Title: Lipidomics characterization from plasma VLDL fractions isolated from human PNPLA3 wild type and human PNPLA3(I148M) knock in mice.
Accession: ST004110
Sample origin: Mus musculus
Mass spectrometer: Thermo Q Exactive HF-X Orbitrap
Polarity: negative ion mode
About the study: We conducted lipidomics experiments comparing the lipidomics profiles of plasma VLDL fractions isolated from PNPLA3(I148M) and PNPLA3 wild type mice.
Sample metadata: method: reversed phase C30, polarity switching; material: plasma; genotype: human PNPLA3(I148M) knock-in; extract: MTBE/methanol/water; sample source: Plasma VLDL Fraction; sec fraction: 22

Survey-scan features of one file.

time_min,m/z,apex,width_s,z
0.07,249.0419,2.6e5,8,-
0.19,248.8979,4.0e5,16,-
0.22,249.0498,3.1e5,12,-
0.48,248.9010,4.6e5,20,-
0.54,249.0426,3.9e5,16,-
0.70,248.8972,3.1e5,5,-
0.74,348.8701,3.7e6,44,1
0.74,356.9013,2.5e6,45,-
0.74,358.8995,1.0e6,44,-
0.74,312.9113,9.4e5,41,-
0.74,210.8839,7.2e5,5,-
0.74,212.8818,5.8e5,4,-
0.74,314.9095,4.1e5,44,-
0.74,257.9396,2.3e5,6,-
0.76,249.0500,2.8e5,3,-
0.77,235.9263,5.0e7,4,1
0.77,249.9777,1.4e7,4,1
0.77,225.8974,9.7e6,4,-
0.77,231.9318,6.1e6,4,-
0.77,207.9310,4.9e6,4,-
0.77,215.8685,3.5e6,4,-
0.77,233.9309,3.2e6,4,-
0.77,303.9141,2.4e6,7,1
0.77,217.8655,2.2e6,4,-
0.77,209.9267,1.7e6,4,-
0.77,348.8598,1.1e6,4,-
0.77,205.8395,6.8e5,4,-
0.77,232.9321,6.1e5,4,-
0.77,390.8711,5.8e5,4,-
0.77,299.9195,4.6e5,5,-
0.77,362.8762,2.6e5,4,-
0.86,248.8979,3.7e5,8,-
0.88,560.8767,5.5e5,44,-
0.88,562.8748,2.3e5,44,-
0.91,249.0453,4.4e5,8,-
0.98,201.8018,2.0e7,4,1
0.98,219.8916,3.2e6,4,1
0.98,200.8052,2.0e6,4,-
0.98,223.8858,8.9e5,4,-
0.98,248.9016,5.0e5,12,-
